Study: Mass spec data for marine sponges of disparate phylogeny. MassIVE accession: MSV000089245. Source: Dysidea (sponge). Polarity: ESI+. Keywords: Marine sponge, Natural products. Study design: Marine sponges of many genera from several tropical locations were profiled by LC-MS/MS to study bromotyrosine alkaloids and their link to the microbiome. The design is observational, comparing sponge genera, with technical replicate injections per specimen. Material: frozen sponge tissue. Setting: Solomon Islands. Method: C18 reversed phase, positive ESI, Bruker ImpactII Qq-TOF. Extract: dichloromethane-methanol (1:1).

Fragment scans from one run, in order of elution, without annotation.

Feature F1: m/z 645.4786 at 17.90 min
strong (>30%): 645.4775
medium (5-30%): 509.3526 510.3576
weak (<5%): 95.0859 121.1011 129.0543 294.1859 412.3010 413.3025 430.3114 431.3136 483.3369 491.3432 495.3376 497.3529 503.4464 504.4494 511.3621 627.4667 628.4711

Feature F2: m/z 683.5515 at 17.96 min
strong (>30%): 683.5505
weak (<5%): 665.5406

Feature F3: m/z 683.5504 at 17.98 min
strong (>30%): 683.5501
weak (<5%): 665.5391

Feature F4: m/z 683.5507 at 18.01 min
strong (>30%): 683.5502
weak (<5%): 665.5416

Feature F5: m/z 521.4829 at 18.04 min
strong (>30%): 521.4828
medium (5-30%): 143.0262 179.0023 180.9995 206.9967 208.9949 242.9736 244.9714 246.9680 519.3586
weak (<5%): 145.0230 518.4533 518.9381

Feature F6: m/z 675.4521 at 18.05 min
strong (>30%): 499.2953 500.2989 675.4509
medium (5-30%): 135.1171 294.1731 295.1802 309.1603 338.3422 448.3211 501.3044 673.4709
weak (<5%): 471.3025

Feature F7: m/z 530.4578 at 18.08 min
strong (>30%): 530.4562
medium (5-30%): 179.0020 180.9989 201.9948 206.9968 208.9951 242.9745 244.9709 286.9939 288.9911
weak (<5%): 143.0259

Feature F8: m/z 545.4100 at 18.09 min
strong (>30%): 545.4103
medium (5-30%): 409.2845
weak (<5%): 135.1174 214.1217 379.2744 395.2702 410.2906

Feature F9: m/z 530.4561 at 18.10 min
strong (>30%): 530.4567
medium (5-30%): 179.0023 201.9968 206.9971 208.9945 242.9746 244.9718 286.9948 288.9901 394.3318
weak (<5%): 124.0760 143.0260 181.0002 203.9920

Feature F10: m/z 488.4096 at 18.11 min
strong (>30%): 488.4103
medium (5-30%): 173.1329 486.3921

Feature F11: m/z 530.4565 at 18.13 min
strong (>30%): 242.9741 530.4565
medium (5-30%): 124.0753 179.0031 180.9996 201.9945 206.9981 208.9948 244.9715 286.9935 288.9902 299.2487 394.3331

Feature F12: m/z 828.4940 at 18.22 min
strong (>30%): 184.0731 828.4948
medium (5-30%): 826.5536
weak (<5%): 124.9999 185.0766

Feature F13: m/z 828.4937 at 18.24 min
strong (>30%): 184.0731 828.4945
medium (5-30%): 185.0763 826.5499

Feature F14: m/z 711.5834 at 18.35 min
strong (>30%): 711.5824
weak (<5%): 708.4805 708.5745 709.4955 709.5707

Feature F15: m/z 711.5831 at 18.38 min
strong (>30%): 711.5827
medium (5-30%): 391.3371
weak (<5%): 708.4803 708.5770 709.4893 709.5696

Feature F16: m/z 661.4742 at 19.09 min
strong (>30%): 307.1808 485.3163 486.3199
medium (5-30%): 279.1852 308.1839 321.1964 487.3230 661.4731
weak (<5%): 135.1169 457.3210 467.3047

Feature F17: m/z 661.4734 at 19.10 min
strong (>30%): 307.1803 485.3161 486.3196
medium (5-30%): 279.1858 308.1831 321.1955 487.3238 661.4726
weak (<5%): 351.2058 457.3213 467.3058

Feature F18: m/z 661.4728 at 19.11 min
strong (>30%): 307.1804 485.3161 486.3200
medium (5-30%): 279.1858 308.1835 321.1963 487.3224 661.4730
weak (<5%): 457.3214 467.3070

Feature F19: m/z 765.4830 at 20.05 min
strong (>30%): 184.0733 731.4779
medium (5-30%): 168.0789 543.3225 544.3275 732.4813
weak (<5%): 185.0761 484.4145 733.4835

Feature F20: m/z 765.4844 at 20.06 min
strong (>30%): 184.0730 731.4791
medium (5-30%): 168.0779 543.3225 544.3264 732.4822
weak (<5%): 86.0971 124.9996 484.4153 733.4841

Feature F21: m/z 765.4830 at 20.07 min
strong (>30%): 184.0731
medium (5-30%): 168.0779 543.3228 544.3265 731.4788 732.4812
weak (<5%): 124.9992 484.4138 733.4813

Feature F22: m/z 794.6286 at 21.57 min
strong (>30%): 184.0729 391.3344 717.5444 718.5480
medium (5-30%): 157.0999 168.0769 173.0957 175.1114 185.0766 293.2128 392.3405 719.5519 794.6267
weak (<5%): 147.1164

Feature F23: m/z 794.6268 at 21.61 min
strong (>30%): 184.0725
medium (5-30%): 185.0755 391.3357 717.5437 718.5472
weak (<5%): 124.9998 157.1001 168.0775

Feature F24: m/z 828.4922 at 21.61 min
strong (>30%): 184.0727 828.4940
weak (<5%): 185.0761 498.4295 824.6188 825.6164 826.5542 826.6284

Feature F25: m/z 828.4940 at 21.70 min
strong (>30%): 184.0726 828.4932
medium (5-30%): 185.0761
weak (<5%): 86.0963 124.9997 824.6117 825.6181 826.6243

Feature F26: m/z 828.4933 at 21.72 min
strong (>30%): 184.0725 828.4930
weak (<5%): 86.0965 124.9991 185.0762 824.6129 825.6171 826.6202

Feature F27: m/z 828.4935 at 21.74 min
strong (>30%): 184.0725 828.4929
weak (<5%): 86.0961 185.0759 824.6159 825.6150

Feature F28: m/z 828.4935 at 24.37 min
strong (>30%): 184.0728 828.4941
weak (<5%): 185.0759

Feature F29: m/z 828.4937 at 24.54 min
strong (>30%): 828.4938
medium (5-30%): 184.0727
weak (<5%): 185.0765 784.5048 824.6155 825.6179 826.4800 826.6219

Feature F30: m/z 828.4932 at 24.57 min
strong (>30%): 828.4935
medium (5-30%): 184.0728
weak (<5%): 124.9985 185.0755 784.5047 824.6151 825.6201 826.4781 826.6215

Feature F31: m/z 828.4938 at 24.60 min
strong (>30%): 184.0728 828.4937
weak (<5%): 185.0764 824.6151 825.6173 826.4791 826.6230

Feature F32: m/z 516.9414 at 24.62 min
strong (>30%): 143.0256 179.0020 180.9990 206.9969 242.9737 244.9706
medium (5-30%): 144.0326 145.0223 171.0205 208.9939 243.9776 245.9743 246.9675 255.9505 514.9435 516.9418
weak (<5%): 146.9757 180.0049 182.9958 208.0012 257.9477 272.9777 274.9741

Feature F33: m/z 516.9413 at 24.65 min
strong (>30%): 143.0257 179.0022 180.9991 206.9970 242.9736 244.9706
medium (5-30%): 144.0326 145.0223 171.0203 208.9942 243.9770 245.9742 246.9679 255.9512 514.9442 516.9423
weak (<5%): 146.9762 180.0060 208.0008 257.9480 272.9776 274.9749

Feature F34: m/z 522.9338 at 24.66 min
strong (>30%): 180.9989 208.9938 244.9706 246.9678
medium (5-30%): 143.0258 145.0227 173.0176 179.0025 182.0024 182.9960 184.0727 206.9970 209.9971 210.9920 242.9734 243.9786 245.9736 247.9715 248.9650 520.9361 522.9334

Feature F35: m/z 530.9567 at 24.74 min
strong (>30%): 179.0022 206.9970 242.9733 244.9707 286.9939
medium (5-30%): 86.0059 143.0257 144.0317 145.0226 171.0207 180.9991 201.9946 203.9916 208.9942 243.9776 245.9744 246.9679 288.9904 290.9874 530.9560
weak (<5%): 146.9760 180.0051 208.0010 528.9589

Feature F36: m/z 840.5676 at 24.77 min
strong (>30%): 184.0730
medium (5-30%): 185.0764 838.6318 840.5679

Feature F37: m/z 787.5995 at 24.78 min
strong (>30%): 184.0728
medium (5-30%): 185.0762 186.0776 783.5721 784.5749
weak (<5%): 86.0966 124.9997 785.5785

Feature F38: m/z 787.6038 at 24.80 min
strong (>30%): 184.0730
medium (5-30%): 124.9998 185.0762 186.0778 783.5724 784.5755
weak (<5%): 86.0966 785.5791

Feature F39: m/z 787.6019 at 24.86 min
strong (>30%): 184.0729
medium (5-30%): 185.0763 186.0777 783.5715 784.5750
weak (<5%): 86.0965 124.9996 785.5782

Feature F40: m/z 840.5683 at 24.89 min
strong (>30%): 184.0728
medium (5-30%): 838.6310 840.5685
weak (<5%): 185.0761 812.5778
